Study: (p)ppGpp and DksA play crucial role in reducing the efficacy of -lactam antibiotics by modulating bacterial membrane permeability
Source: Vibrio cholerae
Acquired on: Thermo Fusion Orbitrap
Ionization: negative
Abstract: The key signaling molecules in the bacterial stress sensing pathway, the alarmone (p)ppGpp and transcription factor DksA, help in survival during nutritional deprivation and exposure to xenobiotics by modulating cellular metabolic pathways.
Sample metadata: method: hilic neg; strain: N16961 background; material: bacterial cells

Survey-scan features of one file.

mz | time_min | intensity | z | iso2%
219.855 | 5.46 | 9.5e3 | - | -
221.852 | 5.46 | 9.5e3 | - | -
166.833 | 5.46 | 9.5e3 | - | -
154.869 | 5.46 | 8.9e3 | - | -
394.650 | 5.46 | 7.7e3 | - | -
170.911 | 5.46 | 7.0e3 | - | -
127.076 | 5.46 | 6.9e3 | - | -
987.480 | 5.46 | 6.5e3 | - | -
178.943 | 5.46 | 5.8e3 | - | -
178.842 | 5.46 | 5.5e3 | - | -
284.806 | 5.46 | 5.4e3 | - | -
173.118 | 5.46 | 5.1e3 | - | -
146.082 | 5.49 | 4.6e4 | - | -
477.173 | 5.49 | 2.3e4 | - | -
146.046 | 5.49 | 2.2e4 | - | -
888.969 | 5.49 | 1.8e4 | 2 | -
237.092 | 5.49 | 1.6e4 | - | -
299.011 | 5.49 | 1.4e4 | - | -
190.004 | 5.49 | 1.1e4 | - | -
168.914 | 5.49 | 1.1e4 | - | -
326.110 | 5.49 | 9.1e3 | - | -
261.979 | 5.49 | 8.3e3 | - | -
244.788 | 5.49 | 8.1e3 | - | -
168.858 | 5.49 | 7.1e3 | - | -
202.026 | 5.49 | 6.2e3 | - | -
260.980 | 5.49 | 5.6e3 | - | -
354.744 | 5.49 | 5.4e3 | - | -
267.074 | 5.51 | 5.3e4 | - | -
279.039 | 5.51 | 5.3e4 | - | -
281.036 | 5.51 | 2.4e4 | - | -
274.093 | 5.51 | 2.3e4 | - | -
214.049 | 5.51 | 2.0e4 | - | -
136.863 | 5.51 | 1.4e4 | - | -
216.051 | 5.51 | 1.1e4 | - | -
190.037 | 5.51 | 9.7e3 | - | -
296.135 | 5.51 | 8.8e3 | - | -
364.895 | 5.51 | 8.7e3 | - | -
509.663 | 5.51 | 7.9e3 | - | -
92.025 | 5.51 | 7.6e3 | - | -
166.860 | 5.51 | 7.2e3 | - | -
288.966 | 5.51 | 7.1e3 | - | -
362.898 | 5.51 | 6.8e3 | - | -
420.251 | 5.51 | 6.3e3 | - | -
151.040 | 5.51 | 6.1e3 | - | -
125.024 | 5.51 | 5.8e3 | - | -
930.998 | 5.51 | 5.7e3 | - | -
90.028 | 5.51 | 5.5e3 | - | -
112.040 | 5.51 | 5.1e3 | - | -
143.035 | 5.54 | 4.8e4 | - | -
242.052 | 5.54 | 4.7e4 | - | -
239.077 | 5.54 | 3.5e4 | - | -
225.062 | 5.54 | 2.6e4 | - | -
200.056 | 5.54 | 2.2e4 | - | -
227.033 | 5.54 | 1.5e4 | - | -
282.809 | 5.54 | 1.2e4 | - | -
327.932 | 5.54 | 9.8e3 | - | -
222.062 | 5.54 | 8.6e3 | - | -
280.812 | 5.54 | 8.5e3 | - | -
306.854 | 5.54 | 8.1e3 | - | -
337.054 | 5.54 | 7.6e3 | - | -
198.075 | 5.54 | 6.1e3 | - | -
231.015 | 5.57 | 5.4e4 | - | -
113.024 | 5.57 | 5.1e4 | - | -
188.936 | 5.57 | 4.8e4 | - | -
295.067 | 5.57 | 4.8e4 | - | -
212.981 | 5.57 | 3.2e4 | - | -
253.999 | 5.57 | 3.1e4 | - | -
131.035 | 5.57 | 3.0e4 | - | -
172.962 | 5.57 | 2.0e4 | - | -
360.130 | 5.57 | 1.9e4 | - | -
359.120 | 5.57 | 1.3e4 | - | -
218.067 | 5.57 | 1.2e4 | - | -
255.996 | 5.57 | 1.1e4 | - | -
213.125 | 5.57 | 8.4e3 | - | -
264.028 | 5.57 | 6.7e3 | - | -
403.862 | 5.57 | 6.3e3 | - | -
356.742 | 5.57 | 6.2e3 | - | -
216.908 | 5.57 | 5.5e3 | - | -
276.989 | 5.60 | 2.2e4 | - | -
278.044 | 5.60 | 1.9e4 | - | -
163.040 | 5.60 | 1.2e4 | - | -
230.924 | 5.60 | 8.7e3 | - | -
526.797 | 5.60 | 7.7e3 | - | -
284.162 | 5.60 | 6.0e3 | - | -
320.973 | 5.63 | 3.5e4 | - | -
392.909 | 5.63 | 3.1e4 | - | -
468.838 | 5.63 | 2.5e4 | - | -
394.906 | 5.63 | 2.5e4 | - | -
466.841 | 5.63 | 2.1e4 | - | -
416.953 | 5.63 | 2.0e4 | - | -
303.002 | 5.63 | 1.8e4 | - | -
542.771 | 5.63 | 1.3e4 | - | -
376.935 | 5.63 | 1.3e4 | - | -
327.046 | 5.63 | 1.2e4 | - | -
470.835 | 5.63 | 1.0e4 | - | -
152.996 | 5.63 | 9.8e3 | - | -
329.005 | 5.63 | 9.7e3 | - | -
544.769 | 5.63 | 9.5e3 | - | -
452.864 | 5.63 | 9.2e3 | - | -
213.017 | 5.63 | 8.9e3 | - | -
450.867 | 5.63 | 8.6e3 | - | -
396.903 | 5.63 | 7.7e3 | - | -
618.701 | 5.63 | 6.7e3 | - | -
220.996 | 5.63 | 6.0e3 | - | -
229.030 | 5.63 | 5.6e3 | - | -
343.020 | 5.66 | 3.9e4 | - | -
212.033 | 5.66 | 1.3e4 | - | -
440.997 | 5.66 | 1.1e4 | - | -
490.886 | 5.66 | 1.1e4 | - | -
540.774 | 5.66 | 9.7e3 | - | -
616.704 | 5.66 | 7.9e3 | - | -
492.883 | 5.66 | 7.6e3 | - | -
203.023 | 5.66 | 7.1e3 | - | -
256.156 | 5.66 | 6.8e3 | - | -
172.106 | 5.66 | 5.9e3 | - | -
123.028 | 5.66 | 5.8e3 | - | -
206.879 | 5.66 | 5.1e3 | - | -
169.877 | 5.69 | 9.7e3 | - | -
240.952 | 5.69 | 9.7e3 | - | -
304.856 | 5.69 | 8.7e3 | - | -
224.166 | 5.69 | 7.7e3 | - | -
213.150 | 5.69 | 6.5e3 | - | -
344.849 | 5.69 | 6.3e3 | - | -
354.878 | 5.69 | 5.0e3 | - | -
174.992 | 5.72 | 1.3e4 | - | -
320.747 | 5.72 | 8.6e3 | - | -
336.778 | 5.72 | 7.8e3 | - | -
370.851 | 5.72 | 7.4e3 | - | -
296.760 | 5.72 | 6.8e3 | - | -
162.940 | 5.72 | 6.5e3 | - | -
300.965 | 5.72 | 6.5e3 | - | -
195.051 | 5.72 | 6.2e3 | - | -
264.843 | 5.72 | 6.1e3 | - | -
372.690 | 5.72 | 6.1e3 | - | -
322.801 | 5.72 | 5.9e3 | - | -
155.071 | 5.72 | 5.9e3 | - | -
146.966 | 5.72 | 5.8e3 | - | -
442.768 | 5.72 | 5.7e3 | - | -
368.893 | 5.72 | 5.7e3 | - | -
394.896 | 5.72 | 5.6e3 | - | -
121.944 | 5.72 | 5.3e3 | - | -
272.874 | 5.72 | 5.3e3 | - | -
436.752 | 5.72 | 4.9e3 | - | -
116.972 | 5.75 | 4.6e4 | - | -
201.026 | 5.75 | 4.3e4 | - | -
234.976 | 5.75 | 3.6e4 | - | -
145.014 | 5.75 | 2.0e4 | - | -
192.959 | 5.75 | 1.7e4 | - | -
236.971 | 5.75 | 1.6e4 | - | -
188.056 | 5.75 | 1.5e4 | - | -
134.926 | 5.75 | 1.2e4 | - | -
187.010 | 5.75 | 1.0e4 | - | -
258.918 | 5.75 | 9.6e3 | - | -
338.929 | 5.75 | 8.9e3 | - | -
298.757 | 5.75 | 8.6e3 | - | -
338.775 | 5.75 | 8.2e3 | - | -
316.728 | 5.75 | 7.7e3 | - | -
418.724 | 5.75 | 6.5e3 | - | -
332.851 | 5.75 | 6.3e3 | - | -
157.051 | 5.75 | 5.5e3 | - | -
178.841 | 5.75 | 5.5e3 | - | -
420.779 | 5.75 | 5.4e3 | - | -
134.944 | 5.75 | 5.4e3 | - | -
412.708 | 5.75 | 5.3e3 | - | -
472.607 | 5.75 | 5.0e3 | - | -
176.981 | 5.75 | 5.0e3 | - | -
280.888 | 5.75 | 4.9e3 | - | -
398.674 | 5.75 | 4.8e3 | - | -
185.045 | 5.78 | 2.5e4 | - | -
141.056 | 5.78 | 2.1e4 | - | -
97.066 | 5.78 | 1.8e4 | - | -
275.054 | 5.78 | 1.7e4 | - | -
118.969 | 5.78 | 1.5e4 | - | -
314.980 | 5.78 | 1.2e4 | - | -
322.744 | 5.78 | 1.1e4 | - | -
238.801 | 5.78 | 9.5e3 | - | -
117.056 | 5.78 | 8.6e3 | - | -
173.082 | 5.78 | 7.8e3 | - | -
384.867 | 5.78 | 7.7e3 | - | -
362.820 | 5.78 | 7.2e3 | - | -
328.901 | 5.78 | 7.2e3 | - | -
396.677 | 5.78 | 6.1e3 | - | -
194.956 | 5.78 | 5.9e3 | - | -
470.609 | 5.78 | 5.8e3 | - | -
335.039 | 5.78 | 5.8e3 | - | -
444.766 | 5.78 | 5.6e3 | - | -
158.970 | 5.78 | 5.4e3 | - | -
164.035 | 5.78 | 5.4e3 | - | -
110.025 | 5.78 | 5.0e3 | - | -
267.197 | 5.78 | 4.9e3 | - | -
246.872 | 5.78 | 4.8e3 | - | -
261.055 | 5.81 | 4.3e4 | - | -
134.943 | 5.81 | 3.1e4 | - | -
330.167 | 5.81 | 1.1e4 | - | -
262.846 | 5.81 | 1.0e4 | - | -
310.994 | 5.81 | 9.2e3 | - | -
296.919 | 5.81 | 8.0e3 | - | -
185.082 | 5.81 | 7.5e3 | - | -
420.721 | 5.81 | 7.2e3 | - | -
171.066 | 5.81 | 6.8e3 | - | -
